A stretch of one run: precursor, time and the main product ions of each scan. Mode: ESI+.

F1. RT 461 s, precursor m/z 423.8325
173.153 260, 185.132 166, 195.122 416, 231.195 221, 233.172 146, 289.231 136, 313.209 143, 331.212 133, 405.355 1000, 406.358 224

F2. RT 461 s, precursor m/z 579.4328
177.109 185, 267.114 115, 309.275 135, 341.788 112, 563.380 138, 570.912 215, 571.406 146, 571.908 127, 576.411 115, 579.426 1000

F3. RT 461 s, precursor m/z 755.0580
115.110 78, 117.090 59, 173.154 64, 233.174 43, 744.064 42, 751.572 509, 752.074 1000, 752.577 590, 753.076 178, 755.053 354

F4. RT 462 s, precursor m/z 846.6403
115.111 38, 117.090 27, 173.153 174, 175.132 24, 231.194 85, 289.236 40, 347.276 19, 829.622 46, 830.626 31, 846.652 1000

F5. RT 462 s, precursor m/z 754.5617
115.112 55, 117.090 66, 173.152 118, 231.195 57, 233.174 37, 743.059 70, 751.572 890, 752.075 1000, 752.576 408, 754.552 684

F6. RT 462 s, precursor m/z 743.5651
115.111 309, 117.090 215, 173.152 525, 174.154 98, 231.195 325, 233.175 187, 291.213 91, 298.738 125, 327.760 114, 743.560 1000

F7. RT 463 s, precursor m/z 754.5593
115.110 59, 117.090 50, 173.153 114, 231.194 40, 233.175 31, 743.053 35, 751.573 860, 752.075 1000, 752.576 581, 754.552 748

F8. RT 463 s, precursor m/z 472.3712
106.074 296, 121.105 494, 188.127 691, 215.129 358, 238.178 296, 242.183 296, 299.258 445, 397.300 309, 439.372 346, 472.369 1000

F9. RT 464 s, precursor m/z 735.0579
115.110 292, 117.090 303, 173.152 1000, 175.133 319, 231.194 637, 233.174 317, 289.238 331, 291.214 222, 347.277 213, 465.343 185

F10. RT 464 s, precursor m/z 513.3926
133.085 292, 177.110 149, 393.244 133, 504.873 1000, 505.375 565, 505.872 196, 506.362 149, 507.349 318, 507.848 172, 511.338 233

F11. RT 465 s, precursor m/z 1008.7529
327.229 87, 485.254 132, 509.221 108, 523.360 105, 529.346 99, 531.367 87, 992.725 87, 1004.739 126, 1005.741 318, 1008.738 1000

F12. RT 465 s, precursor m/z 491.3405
145.103 177, 199.125 143, 221.137 183, 243.147 121, 265.163 132, 362.222 275, 370.733 163, 373.210 124, 482.862 270, 491.334 1000

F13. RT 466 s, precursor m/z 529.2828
133.087 50, 142.939 78, 227.125 38, 288.202 88, 297.219 38, 329.214 45, 450.414 47, 495.361 64, 526.364 40, 529.278 1000

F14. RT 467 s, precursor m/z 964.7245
313.273 107, 466.315 129, 479.321 111, 481.356 107, 499.313 107, 521.352 129, 523.366 225, 529.275 264, 530.305 111, 964.711 1000

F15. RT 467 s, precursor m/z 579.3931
223.131 764, 283.265 600, 307.151 509, 351.176 455, 383.236 546, 394.228 491, 423.229 655, 431.376 491, 437.809 436, 577.416 1000

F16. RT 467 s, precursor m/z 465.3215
133.086 156, 144.076 92, 221.139 125, 336.172 210, 383.311 793, 384.318 427, 407.324 95, 463.253 98, 463.337 105, 465.317 1000

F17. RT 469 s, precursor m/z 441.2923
111.116 119, 124.080 133, 133.087 167, 134.091 125, 151.096 731, 173.151 102, 233.189 125, 269.229 105, 361.331 1000, 362.333 207

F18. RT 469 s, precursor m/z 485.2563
142.939 11, 144.934 12, 171.100 21, 195.122 11, 227.127 19, 381.293 15, 406.390 13, 482.368 30, 483.369 256, 485.251 1000

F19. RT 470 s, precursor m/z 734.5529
115.111 268, 117.091 404, 173.154 1000, 174.157 185, 175.130 240, 231.196 677, 233.173 451, 289.237 344, 291.213 216, 349.258 205

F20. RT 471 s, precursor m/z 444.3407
115.074 243, 115.111 347, 117.090 788, 173.153 559, 175.132 872, 176.134 257, 233.174 1000, 291.216 434, 361.329 868, 362.333 528

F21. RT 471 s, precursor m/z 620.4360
102.064 57, 133.086 104, 311.295 1000, 312.298 232, 611.916 67, 612.410 98, 612.921 77, 617.440 61, 618.384 69, 620.429 839

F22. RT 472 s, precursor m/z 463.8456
115.111 241, 173.153 436, 214.155 402, 243.176 285, 383.312 1000, 452.848 321, 453.349 255, 455.327 806, 455.829 536, 463.840 575

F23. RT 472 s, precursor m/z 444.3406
115.110 262, 117.091 936, 173.153 896, 175.132 835, 233.173 1000, 291.214 329, 349.255 335, 361.332 390, 362.330 378, 425.308 290

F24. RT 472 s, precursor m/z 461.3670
115.111 333, 117.090 367, 173.153 423, 361.332 419, 383.311 1000, 452.847 783, 453.351 417, 453.849 304, 455.325 971, 455.827 452

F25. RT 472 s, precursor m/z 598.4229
117.090 57, 311.294 871, 312.299 96, 313.298 70, 322.310 64, 565.415 61, 589.901 72, 590.409 100, 590.907 80, 598.416 1000

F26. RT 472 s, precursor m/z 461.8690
115.111 465, 173.153 555, 214.153 386, 243.176 435, 269.719 301, 383.311 668, 452.848 791, 453.352 301, 455.328 1000, 455.831 435

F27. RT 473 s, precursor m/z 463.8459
115.111 403, 173.153 745, 214.154 378, 243.175 314, 383.312 798, 452.849 334, 453.353 386, 455.328 913, 455.827 686, 463.839 1000

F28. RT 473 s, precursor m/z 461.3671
115.111 342, 173.152 956, 214.153 415, 231.193 346, 301.215 254, 383.315 700, 452.849 458, 453.349 404, 455.327 1000, 455.829 412

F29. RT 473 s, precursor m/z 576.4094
133.085 74, 155.069 112, 311.292 917, 312.298 266, 567.891 299, 568.391 179, 568.898 76, 570.863 86, 573.419 74, 576.403 1000

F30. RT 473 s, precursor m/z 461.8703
115.111 373, 173.153 432, 214.155 339, 243.175 294, 272.195 289, 383.312 493, 452.850 533, 453.350 335, 455.326 1000, 455.829 410

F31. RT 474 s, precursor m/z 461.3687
115.112 474, 173.152 578, 214.154 401, 231.193 298, 452.851 632, 453.353 575, 455.325 1000, 455.828 568, 456.328 289, 461.366 371

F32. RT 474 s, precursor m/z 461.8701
115.111 206, 173.153 478, 214.155 202, 231.194 216, 383.314 212, 445.370 208, 452.847 386, 453.353 228, 455.329 1000, 455.825 410

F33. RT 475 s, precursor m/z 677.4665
115.112 32, 133.098 34, 177.092 47, 285.233 33, 307.252 34, 311.277 33, 365.134 79, 366.131 40, 409.278 32, 677.459 1000

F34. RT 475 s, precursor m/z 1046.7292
309.273 37, 311.293 1000, 312.299 379, 313.299 80, 529.280 127, 573.303 53, 582.357 31, 1029.704 83, 1030.696 45, 1046.722 719

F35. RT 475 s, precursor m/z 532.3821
311.293 1000, 312.298 166, 523.869 406, 524.361 397, 524.864 171, 526.336 332, 529.274 714, 529.339 166, 530.278 343, 532.374 660

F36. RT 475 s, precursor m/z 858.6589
111.120 32, 221.136 33, 231.203 55, 233.177 58, 272.202 41, 421.303 35, 529.283 66, 841.621 116, 842.621 86, 858.648 1000

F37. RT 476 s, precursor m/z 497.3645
117.089 77, 173.152 117, 233.173 79, 381.275 424, 382.278 90, 438.301 97, 439.316 321, 440.317 102, 494.407 97, 497.358 1000

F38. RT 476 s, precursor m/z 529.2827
133.108 31, 142.938 74, 146.116 26, 311.294 106, 361.268 28, 450.359 39, 450.413 77, 468.352 28, 523.861 32, 529.276 1000

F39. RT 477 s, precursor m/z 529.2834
142.935 145, 240.159 45, 295.149 48, 311.294 131, 312.295 71, 405.356 102, 450.415 162, 451.423 59, 527.337 41, 529.277 1000

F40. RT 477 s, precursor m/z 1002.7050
311.293 734, 312.297 176, 405.359 99, 427.337 266, 502.339 96, 503.342 86, 529.277 344, 530.277 170, 531.276 103, 1002.695 1000

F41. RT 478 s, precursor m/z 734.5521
115.111 326, 117.091 346, 173.152 1000, 175.132 272, 231.194 590, 233.174 254, 289.236 250, 291.216 229, 349.257 235, 734.544 176

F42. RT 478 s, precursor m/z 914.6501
311.294 1000, 312.297 224, 481.365 37, 529.279 41, 897.605 106, 898.614 75, 910.648 101, 911.656 56, 912.660 35, 914.642 976

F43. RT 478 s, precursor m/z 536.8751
311.292 1000, 312.297 206, 525.878 370, 526.379 244, 526.884 111, 528.356 171, 528.859 102, 534.391 466, 534.890 368, 536.868 632

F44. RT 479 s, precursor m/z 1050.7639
269.128 73, 311.292 1000, 312.296 257, 428.346 76, 489.239 73, 529.273 211, 574.312 98, 748.446 73, 864.569 83, 955.655 73

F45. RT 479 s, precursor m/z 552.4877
133.084 113, 177.112 112, 221.138 38, 283.176 70, 313.310 56, 327.198 63, 427.341 92, 507.425 169, 508.428 72, 552.482 1000

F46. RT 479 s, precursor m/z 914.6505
236.958 65, 311.293 1000, 312.297 262, 529.276 73, 897.609 133, 898.624 78, 910.663 54, 911.656 65, 912.623 54, 914.638 840

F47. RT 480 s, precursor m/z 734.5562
115.111 234, 117.090 393, 173.153 1000, 175.133 325, 231.195 864, 233.173 268, 289.235 407, 291.215 227, 731.526 540, 732.530 260

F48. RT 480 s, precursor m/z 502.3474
149.138 45, 187.117 76, 195.123 65, 221.131 60, 291.227 62, 311.290 178, 405.356 1000, 406.358 173, 407.359 56, 422.379 73

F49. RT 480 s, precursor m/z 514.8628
177.090 234, 311.291 1000, 312.299 196, 503.867 400, 504.369 306, 506.345 306, 506.848 332, 512.374 315, 513.354 349, 514.856 774

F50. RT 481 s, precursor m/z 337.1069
191.183 52, 219.178 49, 252.122 54, 279.270 54, 306.284 52, 321.318 57, 337.103 1000

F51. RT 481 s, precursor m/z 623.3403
135.043 113, 161.091 175, 186.131 98, 195.148 71, 215.143 80, 245.169 80, 289.915 80, 337.318 74, 578.372 74, 623.333 1000

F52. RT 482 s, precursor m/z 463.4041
133.086 627, 169.194 132, 177.111 487, 195.124 145, 239.148 862, 240.148 153, 313.309 193, 419.371 1000, 420.376 314, 463.399 904

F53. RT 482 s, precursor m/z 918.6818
247.934 63, 311.293 1000, 312.297 250, 321.928 86, 453.947 75, 545.954 62, 565.963 82, 677.979 192, 789.990 239, 918.671 842

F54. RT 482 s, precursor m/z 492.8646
117.092 281, 173.152 516, 231.194 331, 481.870 438, 482.373 594, 482.867 288, 484.348 719, 484.847 377, 490.379 269, 492.861 1000

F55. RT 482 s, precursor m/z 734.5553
115.111 290, 117.090 281, 173.152 1000, 174.156 304, 175.132 313, 231.194 666, 232.195 145, 233.174 472, 289.235 298, 697.508 157

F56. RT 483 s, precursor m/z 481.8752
115.110 253, 117.091 286, 173.153 619, 231.195 349, 233.175 268, 269.717 254, 289.234 261, 298.740 274, 463.398 1000, 464.400 307

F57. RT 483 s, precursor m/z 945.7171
115.111 346, 173.152 1000, 174.157 182, 231.194 530, 289.236 316, 347.277 175, 471.364 373, 573.303 670, 574.303 243, 945.709 172

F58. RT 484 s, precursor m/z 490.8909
115.111 283, 117.091 190, 173.153 596, 214.155 239, 231.194 191, 481.871 1000, 482.372 675, 484.349 818, 484.850 395, 490.887 278

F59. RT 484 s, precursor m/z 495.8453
115.111 236, 173.152 536, 214.154 393, 243.175 277, 484.348 923, 484.850 746, 485.351 314, 492.862 1000, 493.362 893, 495.841 825

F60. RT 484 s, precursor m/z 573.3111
111.081 382, 129.058 353, 133.080 427, 202.164 338, 359.345 368, 493.408 382, 494.443 1000, 527.990 368, 571.405 471, 571.474 530

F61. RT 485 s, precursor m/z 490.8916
115.111 241, 173.153 583, 231.194 216, 243.174 269, 269.717 186, 481.870 1000, 482.373 641, 484.347 868, 484.848 349, 490.885 182

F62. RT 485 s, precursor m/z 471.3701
115.074 175, 115.111 326, 117.091 1000, 173.152 574, 175.132 928, 176.133 141, 233.173 691, 251.183 141, 291.216 162, 471.364 527

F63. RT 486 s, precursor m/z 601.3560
117.091 93, 135.043 1000, 136.048 78, 161.057 88, 231.197 95, 269.114 117, 272.189 64, 472.879 66, 539.413 64, 582.502 176

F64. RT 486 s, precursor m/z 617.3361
142.936 76, 231.197 68, 233.170 102, 239.087 88, 283.121 59, 425.321 76, 497.378 74, 513.373 66, 538.466 167, 617.327 1000

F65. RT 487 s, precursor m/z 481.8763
115.111 566, 117.090 248, 173.152 1000, 174.156 248, 175.132 263, 185.131 230, 214.155 300, 231.193 734, 233.173 313, 269.717 375

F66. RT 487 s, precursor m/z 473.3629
115.111 280, 117.090 651, 173.153 1000, 175.132 677, 233.175 643, 251.184 146, 291.215 392, 349.258 223, 407.296 210, 471.359 153

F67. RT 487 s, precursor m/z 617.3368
142.939 70, 175.128 29, 239.083 44, 361.268 43, 497.380 93, 513.375 51, 538.465 103, 539.476 33, 614.447 34, 617.328 1000

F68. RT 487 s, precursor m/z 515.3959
123.039 83, 167.066 97, 177.091 100, 217.116 78, 260.150 66, 297.214 148, 415.282 68, 512.391 304, 513.357 197, 515.391 1000

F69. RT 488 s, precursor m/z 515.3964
123.041 110, 177.087 86, 178.092 97, 207.107 78, 211.100 99, 260.145 113, 297.221 242, 298.216 140, 513.362 126, 515.392 1000

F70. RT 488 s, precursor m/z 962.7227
115.112 23, 173.152 63, 174.158 13, 231.195 56, 289.237 19, 291.218 13, 347.282 14, 945.701 33, 946.705 16, 962.734 1000

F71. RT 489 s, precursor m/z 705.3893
133.083 80, 239.086 82, 365.136 131, 585.434 296, 586.431 107, 694.994 136, 695.502 129, 697.964 84, 703.500 670, 705.383 1000

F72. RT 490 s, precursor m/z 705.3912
142.940 42, 151.033 50, 239.084 62, 309.124 40, 365.133 74, 582.495 95, 585.432 383, 586.432 110, 703.494 115, 705.382 1000

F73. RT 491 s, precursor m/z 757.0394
115.111 49, 173.152 56, 231.195 32, 753.078 59, 753.578 43, 754.051 1000, 754.554 986, 755.054 524, 757.030 393

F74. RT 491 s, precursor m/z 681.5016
365.134 209, 559.419 509, 560.419 166, 582.485 159, 598.487 339, 599.490 296, 603.443 1000, 604.444 371, 605.445 93, 681.494 457

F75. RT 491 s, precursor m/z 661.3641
133.086 50, 142.939 59, 177.114 42, 265.103 37, 541.407 166, 542.411 69, 582.489 56, 651.467 52, 659.474 97, 661.356 1000

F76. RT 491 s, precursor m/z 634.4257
112.087 58, 141.112 200, 142.117 92, 537.435 278, 538.439 104, 554.460 1000, 555.465 302, 556.465 121, 559.414 249, 631.434 64

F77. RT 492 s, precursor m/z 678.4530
337.098 86, 365.131 66, 581.460 162, 582.484 128, 598.488 1000, 599.490 350, 600.491 113, 603.445 275, 672.988 49, 673.471 47

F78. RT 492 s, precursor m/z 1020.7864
159.136 34, 173.154 73, 175.132 34, 231.190 44, 283.260 33, 347.273 33, 513.353 60, 927.596 33, 1003.743 34, 1020.775 1000

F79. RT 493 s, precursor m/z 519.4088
173.152 664, 243.174 287, 269.718 434, 298.738 275, 311.292 374, 510.890 1000, 511.393 924, 511.894 294, 513.368 430, 513.871 344

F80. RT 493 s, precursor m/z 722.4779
173.149 54, 598.493 52, 603.434 41, 625.489 228, 626.518 392, 627.521 140, 642.514 1000, 643.516 385, 644.515 102, 647.467 161

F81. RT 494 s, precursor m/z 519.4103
173.152 386, 231.195 138, 298.741 181, 311.293 263, 510.891 1000, 511.392 792, 511.894 194, 513.368 368, 513.870 136, 519.404 703

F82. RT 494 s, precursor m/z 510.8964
115.111 409, 117.089 313, 173.153 1000, 175.134 278, 231.194 603, 269.718 401, 270.218 357, 298.738 222, 405.326 381, 510.891 825

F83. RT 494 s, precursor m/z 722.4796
227.198 34, 625.491 94, 626.518 178, 627.523 80, 628.523 35, 642.514 1000, 643.517 334, 644.521 55, 645.514 34, 647.471 135

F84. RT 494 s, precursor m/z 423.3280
91.054 78, 141.117 87, 243.208 75, 329.282 81, 341.204 93, 359.211 136, 378.332 84, 407.364 87, 421.312 104, 423.322 1000

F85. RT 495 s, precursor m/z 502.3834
115.111 387, 117.090 659, 173.154 1000, 175.132 833, 231.195 323, 233.174 632, 291.215 403, 349.255 242, 499.396 476, 500.398 207

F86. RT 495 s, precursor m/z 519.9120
115.110 224, 173.153 374, 231.194 158, 269.717 120, 510.892 1000, 511.393 613, 511.896 256, 513.368 417, 513.870 224, 519.907 472

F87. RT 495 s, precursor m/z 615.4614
133.085 134, 155.096 143, 175.130 94, 177.111 149, 233.177 152, 298.738 134, 606.936 140, 607.439 168, 612.481 134, 615.458 1000

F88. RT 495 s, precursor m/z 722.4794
115.074 68, 231.188 82, 301.726 91, 474.164 74, 625.483 71, 626.512 110, 642.513 1000, 643.516 453, 644.518 94, 647.471 224

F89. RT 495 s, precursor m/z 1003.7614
115.110 395, 117.089 155, 173.153 1000, 174.157 153, 175.130 149, 231.195 779, 289.235 392, 906.668 241, 911.629 167, 1003.758 161

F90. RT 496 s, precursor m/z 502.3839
115.111 570, 117.091 639, 173.153 977, 175.132 1000, 231.192 230, 233.174 677, 291.216 628, 349.256 216, 499.396 523, 500.399 363

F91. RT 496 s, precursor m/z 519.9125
115.111 183, 173.153 348, 231.194 140, 269.718 146, 510.891 1000, 511.393 522, 511.894 227, 513.368 374, 513.871 201, 519.906 364

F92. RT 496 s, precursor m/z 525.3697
115.110 236, 173.152 227, 513.370 248, 513.870 399, 514.372 257, 521.883 603, 522.384 1000, 522.887 701, 523.386 239, 525.362 364

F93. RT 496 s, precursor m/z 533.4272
115.112 119, 521.866 122, 524.907 173, 525.410 182, 529.869 152, 530.337 241, 530.861 196, 531.344 214, 531.853 134, 533.420 1000

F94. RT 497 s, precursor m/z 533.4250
157.085 169, 173.153 330, 231.192 249, 521.860 249, 524.908 184, 530.368 241, 530.842 184, 530.871 303, 531.337 238, 533.420 1000

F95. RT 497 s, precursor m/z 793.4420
673.482 373, 674.489 127, 692.498 159, 693.506 78, 694.501 67, 757.036 58, 790.594 65, 791.525 82, 791.581 173, 793.434 1000

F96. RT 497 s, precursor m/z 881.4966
117.090 66, 373.210 75, 749.413 72, 761.534 204, 762.542 97, 779.548 80, 780.548 257, 793.454 72, 879.657 97, 881.485 1000

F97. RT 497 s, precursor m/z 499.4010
115.075 201, 115.110 352, 117.090 896, 173.153 799, 175.131 1000, 229.143 140, 233.174 615, 291.215 227, 349.258 132, 499.396 335

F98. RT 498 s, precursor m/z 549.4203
133.087 137, 245.136 89, 341.305 85, 513.362 72, 540.901 233, 541.400 163, 541.905 183, 543.379 94, 546.375 85, 549.415 1000

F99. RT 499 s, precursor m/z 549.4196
133.084 95, 231.200 60, 399.812 60, 511.393 62, 540.904 274, 541.402 300, 541.906 88, 543.884 88, 547.377 95, 549.414 1000

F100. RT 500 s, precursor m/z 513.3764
115.111 442, 117.090 265, 173.153 1000, 175.132 184, 185.133 124, 214.153 186, 231.195 435, 233.176 275, 289.236 132, 291.217 98

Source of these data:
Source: Homo sapiens
MS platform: maXis
Study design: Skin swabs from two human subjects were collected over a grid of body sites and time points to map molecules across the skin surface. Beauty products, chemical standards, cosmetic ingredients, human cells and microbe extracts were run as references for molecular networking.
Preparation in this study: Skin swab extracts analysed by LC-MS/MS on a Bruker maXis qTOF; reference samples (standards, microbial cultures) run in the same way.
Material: skin swab
Title: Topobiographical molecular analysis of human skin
